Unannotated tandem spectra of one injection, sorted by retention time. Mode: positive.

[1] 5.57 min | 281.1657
[149.0222,59], [150.0257,67], [151.0278,100], [205.0867,5], [206.0895,8],
[207.0907,21], [281.1640,22]

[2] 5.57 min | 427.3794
[105.0281,8], [119.0882,4], [121.1025,9], [139.1102,14], [149.0188,8],
[185.1173,100], [203.1269,10], [297.2363,16], [315.2613,8], [343.1989,7],
[344.9941,24], [383.1747,15], [427.3839,90]

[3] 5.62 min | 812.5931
[184.0721,11], [601.5198,5], [754.5388,100], [804.5605,10], [812.5887,63]

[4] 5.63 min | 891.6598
[184.0712,7], [613.5186,5], [614.5215,36], [761.5846,9], [804.5580,100],
[874.5598,8], [891.6494,19]

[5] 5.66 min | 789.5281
[184.0726,13], [730.5445,7], [731.5427,100], [780.5559,5]

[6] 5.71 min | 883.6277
[100.1117,4], [184.0716,2], [446.1559,2], [447.1655,1], [664.3232,1],
[665.3274,2], [756.5673,1], [780.5549,2], [780.5846,1], [781.5626,8],
[782.5610,21], [783.5873,1], [825.5688,1], [883.6281,100]

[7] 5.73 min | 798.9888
[149.0253,7], [167.0303,8], [184.0721,100], [279.1471,4], [391.2853,46],
[494.7585,8], [496.3383,12], [740.5579,10], [743.4791,13], [756.5580,17],
[780.5861,7], [780.6531,7], [781.5795,32], [782.5541,10], [795.5430,7]

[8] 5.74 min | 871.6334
[88.1121,9], [184.0721,4], [756.5578,44], [784.5992,2], [830.5839,5],
[854.5851,2], [871.6218,100]

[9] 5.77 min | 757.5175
[124.9996,7], [184.0727,100], [185.0752,45], [755.1445,17]

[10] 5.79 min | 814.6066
[184.0730,11], [756.5547,100], [814.5999,30]

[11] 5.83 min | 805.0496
[184.0731,100], [185.0756,5], [621.4776,5], [745.4757,5], [756.5550,19],
[757.5583,16], [778.5396,22], [779.5455,17], [780.5517,11], [781.5567,9],
[802.5362,12], [803.5399,11], [805.0540,14]

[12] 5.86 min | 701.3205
[184.0699,100], [265.2628,5], [268.2721,8], [550.4130,7], [683.5521,5],
[684.4813,16]

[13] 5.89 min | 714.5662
[184.0724,27], [542.4907,10], [573.4853,100], [602.3294,4], [666.4852,17],
[703.5739,59]

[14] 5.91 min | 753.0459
[184.0720,54], [542.4819,16], [619.4695,11], [666.4874,28], [703.5758,97],
[704.5761,12], [705.5797,9], [706.5359,38], [725.5573,100], [726.5401,5],
[726.5666,10], [743.4656,18], [744.5518,5], [753.0547,21]

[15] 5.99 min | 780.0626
[184.0728,100], [595.4670,5], [596.4721,20], [597.4758,6], [720.4687,16],
[721.4726,8], [756.5557,6], [778.5378,9]

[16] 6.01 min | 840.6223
[184.0732,11], [782.5716,100], [840.6169,32]

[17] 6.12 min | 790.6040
[184.0728,16], [369.3535,19], [404.3900,6], [649.5166,4], [732.5540,100]

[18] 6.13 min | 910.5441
[645.4786,12], [769.4800,18], [809.5937,4], [828.5537,100]

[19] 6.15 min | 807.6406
[86.0968,5], [124.9992,12], [184.0721,100], [184.8566,7], [184.9625,5],
[185.0742,38], [496.3409,4], [497.3439,4], [805.0025,29]

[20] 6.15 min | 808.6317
[124.9993,9], [184.0723,100], [185.0749,50], [186.0766,29], [806.0022,19]

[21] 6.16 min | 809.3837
[124.9991,5], [184.0728,100], [185.0758,46], [186.0772,29], [806.9953,9]

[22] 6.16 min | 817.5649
[184.0731,19], [645.4838,14], [759.5744,9], [769.4797,17], [806.5715,100],
[807.5762,12], [809.5848,4]

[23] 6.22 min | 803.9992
[184.0725,43], [621.4850,58], [745.4776,65], [758.5685,100], [759.5703,7],
[782.5730,43], [783.5753,47], [784.5778,17]

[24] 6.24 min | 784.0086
[124.9996,8], [184.0726,100], [185.0755,33], [781.0766,6]

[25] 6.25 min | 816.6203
[184.0724,16], [758.5709,100], [782.5706,11], [783.5744,9], [816.6135,29]

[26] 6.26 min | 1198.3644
[184.0718,7], [758.5706,7], [758.5996,6], [759.5593,5], [759.5943,9],
[760.5757,6], [780.5687,8], [781.5345,7], [781.5810,14], [782.5679,100],
[783.5692,15], [804.5582,16], [805.5657,11], [806.5585,11], [832.5822,44],
[833.5833,19], [854.5449,11], [854.5875,6], [855.5622,15], [1198.3513,30]

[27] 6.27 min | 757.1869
[184.0715,100], [185.0732,8], [185.0876,6], [616.5377,5]

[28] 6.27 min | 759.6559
[86.0964,5], [124.9988,11], [184.0717,100], [184.8561,9], [184.9635,4],
[185.0736,41], [496.3396,5], [497.3424,6], [757.1544,25]

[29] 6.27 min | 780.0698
[184.0720,55], [185.0751,7], [575.5101,8], [597.4861,34], [721.4816,44],
[758.5701,62], [759.5744,100], [760.5798,45]

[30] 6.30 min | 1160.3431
[184.0729,8], [721.4780,9], [745.4761,6], [758.5699,53], [780.5448,100],
[781.5618,12], [782.5684,32], [804.5526,47], [1160.3384,35]

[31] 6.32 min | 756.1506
[184.0728,100], [185.0766,5], [615.5386,9]

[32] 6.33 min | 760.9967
[124.9993,4], [184.0729,100], [185.0759,37], [186.0773,16], [758.1509,5]

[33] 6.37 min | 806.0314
[184.0732,76], [601.5217,5], [623.4992,25], [747.4899,33], [784.5864,70],
[785.5877,100], [786.5936,43]

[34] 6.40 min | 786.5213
[124.9995,6], [184.0726,100], [185.0757,55], [186.0772,29], [784.0848,14]

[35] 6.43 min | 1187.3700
[184.0714,6], [747.4948,6], [782.5623,4], [784.5846,74], [785.5928,9],
[806.5675,100], [807.5720,13], [808.5869,9], [1187.3649,47]

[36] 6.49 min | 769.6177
[579.5359,17], [580.5381,100], [752.5536,10]

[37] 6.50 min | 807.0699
[146.9814,11], [184.0732,100], [185.0770,7], [601.5192,21], [602.5230,10],
[623.5017,97], [624.5059,45], [747.4949,99], [748.4942,75], [784.5884,26],
[785.5878,20], [786.5941,20], [787.5982,8], [804.9976,5], [807.0667,22]

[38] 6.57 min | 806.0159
[184.0729,98], [601.5073,5], [623.5048,38], [747.4774,13], [747.5079,23],
[784.5855,100], [785.5728,12], [785.6000,9], [786.5947,5], [797.5869,7]

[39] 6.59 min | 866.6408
[184.0726,8], [808.5869,100], [866.6378,28]

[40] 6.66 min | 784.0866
[184.0726,100], [724.4984,6], [760.5837,4], [782.0823,5], [782.5682,6]

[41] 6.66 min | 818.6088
[184.0727,21], [760.5865,100], [818.6119,95]

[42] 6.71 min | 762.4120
[124.9994,8], [184.0724,100], [185.0751,50], [186.0769,28], [760.1625,12]

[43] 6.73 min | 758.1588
[184.0720,100]

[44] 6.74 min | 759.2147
[184.0718,100], [185.0744,12]

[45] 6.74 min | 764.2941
[184.0722,64], [185.0750,29], [186.0766,28], [187.0796,6], [579.5339,100]

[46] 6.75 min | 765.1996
[184.0717,32], [185.0755,17], [186.0752,16], [187.0809,5], [579.5329,27],
[580.5345,100]

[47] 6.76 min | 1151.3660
[184.0707,6], [723.4960,10], [760.5825,83], [761.5988,9], [782.5695,100],
[783.5677,7], [1151.3683,31]

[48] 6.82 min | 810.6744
[86.0969,5], [124.9994,11], [184.0722,100], [184.8566,4], [184.9648,5],
[185.0652,8], [185.1679,6], [524.3723,10], [526.3312,5], [808.0184,33]

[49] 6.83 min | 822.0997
[184.0728,47], [649.5198,14], [650.5292,9], [773.5070,10], [773.5347,5],
[774.5092,13], [787.6017,5], [808.5931,6], [809.5984,5], [810.6047,100],
[811.6071,98], [822.0970,26]

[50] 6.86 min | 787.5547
[86.0977,4], [124.9999,10], [184.0728,100], [184.8568,5], [184.9616,6],
[185.0751,39], [524.3698,4], [525.3747,6], [785.0958,24]

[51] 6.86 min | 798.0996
[184.0727,35], [625.5152,12], [626.5195,9], [749.5105,16], [750.5167,11],
[786.6002,100], [787.6032,92], [798.0928,18]

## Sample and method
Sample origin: Mus musculus
Study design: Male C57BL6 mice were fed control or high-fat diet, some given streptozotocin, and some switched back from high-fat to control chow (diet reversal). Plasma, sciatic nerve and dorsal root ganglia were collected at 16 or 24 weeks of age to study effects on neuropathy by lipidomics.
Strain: C57BL/6
Material: plasma
Treatment: control diet
Time: 24 weeks of age
Study: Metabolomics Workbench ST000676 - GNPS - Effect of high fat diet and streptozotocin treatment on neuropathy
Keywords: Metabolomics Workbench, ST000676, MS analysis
